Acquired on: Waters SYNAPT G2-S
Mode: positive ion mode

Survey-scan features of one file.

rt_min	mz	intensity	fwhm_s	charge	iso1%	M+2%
12.98	259.149	3.7e2	64	-	-	-
12.98	316.177	3.1e2	76	-	-	-
13.04	166.096	1.0e3	104	-	-	-
13.04	147.090	5.1e2	145	-	-	-
13.04	135.091	5.0e2	107	-	-	-
13.04	366.136	4.8e2	76	-	-	-
13.04	167.117	4.0e2	180	-	-	-
13.04	154.097	3.5e2	25	-	-	-
13.04	192.136	3.5e2	80	-	-	-
13.12	467.200	2.5e3	25	1	21	-
13.12	361.143	1.6e3	240	-	-	-
13.12	107.966	7.0e2	36	-	-	-
13.12	333.090	5.4e2	40	-	-	-
13.12	290.071	4.8e2	40	-	-	-
13.12	302.075	4.6e2	36	-	-	-
13.12	358.839	4.1e2	44	-	-	-
13.12	272.150	3.9e2	24	-	-	-
13.12	499.146	3.5e2	20	-	-	-
13.12	385.857	3.3e2	28	-	-	-
13.12	337.230	3.2e2	61	-	-	-
13.12	190.107	3.1e2	96	-	-	-
13.18	248.868	1.9e3	17	-	-	-
13.18	148.086	1.5e3	221	-	-	-
13.18	110.070	1.1e3	205	-	-	-
13.18	243.940	1.0e3	16	-	-	-
13.18	250.866	9.4e2	17	-	-	-
13.18	139.914	9.0e2	40	-	-	-
13.18	218.106	8.7e2	35	-	-	-
13.18	123.940	8.6e2	45	-	-	-
13.18	313.161	5.0e2	145	-	-	-
13.18	207.109	4.7e2	92	-	-	-
13.18	153.112	4.5e2	168	-	-	-
13.26	216.921	2.1e3	32	-	-	-
13.26	436.854	1.9e3	17	-	-	-
13.26	274.870	1.7e3	17	-	-	-
13.26	190.910	1.5e3	12	-	-	-
13.26	478.831	1.4e3	12	-	-	-
13.26	614.804	1.3e3	12	-	-	-
13.26	146.979	1.3e3	196	-	-	-
13.26	112.895	1.2e3	112	-	-	-
13.26	410.845	1.2e3	17	-	-	-
13.26	452.827	1.1e3	20	-	-	-
13.26	100.111	1.1e3	28	-	-	-
13.26	384.841	1.0e3	17	-	-	-
13.26	234.892	1.0e3	53	-	-	-
13.26	260.895	1.0e3	17	-	-	-
13.26	447.899	9.6e2	17	-	-	-
13.26	259.913	9.3e2	17	-	-	-
13.26	370.864	9.2e2	17	-	-	-
13.26	504.840	9.0e2	17	-	-	-
13.26	264.841	8.4e2	25	-	-	-
13.26	414.266	8.1e2	12	-	-	-
13.26	124.922	8.1e2	17	-	-	-
13.26	642.813	7.8e2	12	-	-	-
13.26	672.758	7.8e2	17	-	-	-
13.26	393.294	7.3e2	64	-	-	-
13.26	479.846	7.0e2	17	-	-	-
13.26	740.747	6.7e2	20	-	-	-
13.26	426.823	6.2e2	53	-	-	-
13.26	355.279	6.1e2	24	-	-	-
13.26	178.121	5.9e2	33	-	-	-
13.26	290.073	5.1e2	56	-	-	-
13.26	429.313	5.0e2	17	-	-	-
13.26	134.071	4.8e2	25	-	-	-
13.26	657.799	4.4e2	25	-	-	-
13.32	158.095	2.6e3	12	-	-	-
13.32	371.159	2.5e3	25	-	-	-
13.32	136.111	1.5e3	136	-	-	-
13.32	163.097	1.5e3	80	-	-	-
13.32	213.110	1.5e3	15	-	-	-
13.32	387.133	1.2e3	15	-	-	-
13.32	121.039	8.3e2	15	-	-	-
13.32	819.777	7.5e2	20	-	-	-
13.32	193.130	5.5e2	88	-	-	-
13.38	189.112	1.5e3	28	-	-	-
13.45	133.062	1.5e3	20	-	-	-
13.45	140.960	1.1e3	13	-	-	-
13.45	125.963	9.2e2	21	-	-	-
13.45	243.897	8.0e2	21	-	-	-
13.45	215.887	6.8e2	25	-	-	-
13.51	241.882	2.3e3	12	-	-	-
13.51	109.969	2.3e3	21	-	-	-
13.51	213.887	1.8e3	12	-	-	-
13.51	156.889	1.8e3	16	-	-	-
13.51	197.914	1.5e3	25	-	-	-
13.51	225.909	9.3e2	20	-	-	-
13.51	185.883	8.6e2	16	-	-	-
13.59	291.857	3.9e2	33	-	-	-
13.65	100.931	5.3e2	39	-	-	-
13.65	139.962	4.7e2	36	-	-	-
13.65	414.261	4.3e2	75	-	-	-
13.65	107.959	3.9e2	23	-	-	-
13.65	202.893	3.3e2	36	-	-	-
13.73	111.968	1.6e3	44	-	-	-
13.73	149.952	9.3e2	28	-	-	-
13.73	258.884	8.1e2	52	-	-	-
13.73	217.858	6.9e2	39	-	-	-
13.73	192.920	5.8e2	31	-	-	-
13.73	160.962	4.9e2	36	-	-	-
13.73	396.788	4.5e2	28	-	-	-
13.73	136.461	4.4e2	24	-	-	-
13.73	220.925	3.8e2	28	-	-	-
13.73	131.973	3.1e2	59	-	-	-
13.78	151.947	5.2e2	31	-	-	-
13.78	295.834	4.3e2	33	-	-	-
13.78	127.970	3.9e2	47	-	-	-
13.78	154.989	3.7e2	28	-	-	-
13.78	138.957	3.4e2	28	-	-	-
13.78	125.972	2.5e2	28	-	-	-
13.84	131.949	2.0e3	59	-	-	-
13.84	172.976	1.8e3	59	-	-	-
13.84	201.886	1.4e3	47	-	-	-
13.84	196.408	7.0e2	24	-	-	-
13.84	127.978	6.9e2	31	-	-	-
13.84	210.407	4.4e2	35	-	-	-
13.84	445.798	4.1e2	59	-	-	-
13.84	140.970	3.7e2	20	-	-	-
13.84	280.864	3.5e2	20	-	-	-
13.84	155.960	3.2e2	15	-	-	-
13.84	409.756	2.8e2	24	-	-	-
13.84	302.075	2.5e2	28	-	-	-
13.84	326.865	2.2e2	51	-	-	-
13.84	275.873	1.8e2	23	-	-	-
13.92	262.855	1.7e3	47	1	21	-
13.92	135.991	1.4e3	43	-	-	-
13.92	101.939	1.1e3	64	-	-	-
13.92	219.896	8.5e2	47	-	-	-
13.92	210.938	6.3e2	31	-	-	-
13.92	246.860	6.3e2	56	-	-	-
13.92	193.945	5.7e2	24	-	-	-
13.92	171.418	3.9e2	23	-	-	-
13.92	162.937	3.8e2	39	-	-	-
13.92	238.932	3.6e2	16	-	-	-
13.92	169.913	3.6e2	31	-	-	-
13.92	181.071	3.5e2	47	-	-	-
13.92	325.869	3.4e2	20	-	-	-
13.92	337.856	3.1e2	36	-	-	-
13.92	115.939	3.0e2	51	-	-	-
13.92	153.932	2.4e2	28	-	-	-
13.92	205.912	2.4e2	24	-	-	-
13.92	174.876	2.2e2	47	-	-	-
13.92	130.049	1.6e2	31	-	-	-
13.98	275.886	1.3e3	39	1	32	-
13.98	234.860	1.2e3	47	-	-	-
13.98	303.881	9.6e2	43	-	-	-
13.98	192.929	7.5e2	47	-	-	-
13.98	187.404	6.0e2	31	-	-	-
13.98	172.860	5.9e2	39	-	-	-
13.98	240.389	5.8e2	23	2	49	-
13.98	110.960	5.2e2	35	-	-	-
13.98	260.861	3.6e2	16	-	-	-
13.98	425.777	3.5e2	39	-	-	-
13.98	183.931	3.4e2	28	-	-	-
13.98	179.936	3.4e2	56	-	-	-
13.98	112.976	3.4e2	64	-	-	-
13.98	201.926	3.0e2	47	-	-	-
13.98	231.958	3.0e2	23	-	-	-
13.98	156.965	3.0e2	33	-	-	-
13.98	212.395	2.8e2	31	-	-	-
13.98	171.098	2.4e2	24	-	-	-
13.98	157.960	2.4e2	59	-	-	-
13.98	272.881	2.4e2	28	-	-	-
13.98	287.878	2.2e2	31	-	-	-
13.98	237.865	1.8e2	28	-	-	-
14.06	251.897	6.5e2	31	-	-	-
14.06	308.855	3.3e2	56	-	-	-
14.06	143.969	2.9e2	20	-	-	-
14.06	110.976	2.9e2	64	-	-	-
14.06	278.339	2.6e2	28	-	-	-
14.06	219.411	2.4e2	28	-	-	-
14.06	248.892	2.2e2	28	-	-	-
14.06	350.887	1.9e2	47	-	-	-
14.11	228.885	4.3e2	31	-	-	-
14.11	291.862	4.2e2	31	-	-	-
14.11	227.936	4.0e2	56	-	-	-
14.11	149.958	3.8e2	36	-	-	-
14.11	309.176	3.0e2	39	-	-	-
14.11	235.868	2.4e2	39	-	-	-
14.11	335.851	2.3e2	24	-	-	-
14.11	217.892	2.3e2	24	-	-	-
14.19	177.900	8.0e2	51	-	-	-
14.19	325.858	4.5e2	32	-	-	-
14.19	385.832	4.4e2	39	-	-	-
14.19	396.786	4.1e2	28	-	-	-
14.19	129.980	3.5e2	56	-	-	-
14.19	309.853	2.7e2	39	-	-	-
14.19	447.801	2.4e2	36	-	-	-
14.19	425.828	2.0e2	51	-	-	-
14.25	135.944	2.7e2	23	-	-	-
14.30	251.904	6.8e2	56	-	-	-
14.30	211.928	5.0e2	51	-	-	-
14.30	334.818	2.3e2	41	-	-	-
14.30	195.945	2.3e2	28	-	-	-
14.38	288.915	6.5e2	64	-	-	-
14.44	210.931	4.6e2	32	-	-	-
14.44	194.946	3.2e2	23	-	-	-
14.44	247.880	3.1e2	51	-	-	-
14.44	197.899	2.8e2	41	-	-	-
14.52	234.939	4.0e2	24	-	-	-
14.57	402.806	3.4e2	31	-	-	-
14.57	257.877	2.0e2	32	-	-	-
14.65	305.860	2.6e2	20	-	-	-
14.65	234.918	2.2e2	43	-	-	-
14.71	248.957	2.8e2	55	-	-	-
14.77	138.054	4.3e2	67	-	-	-
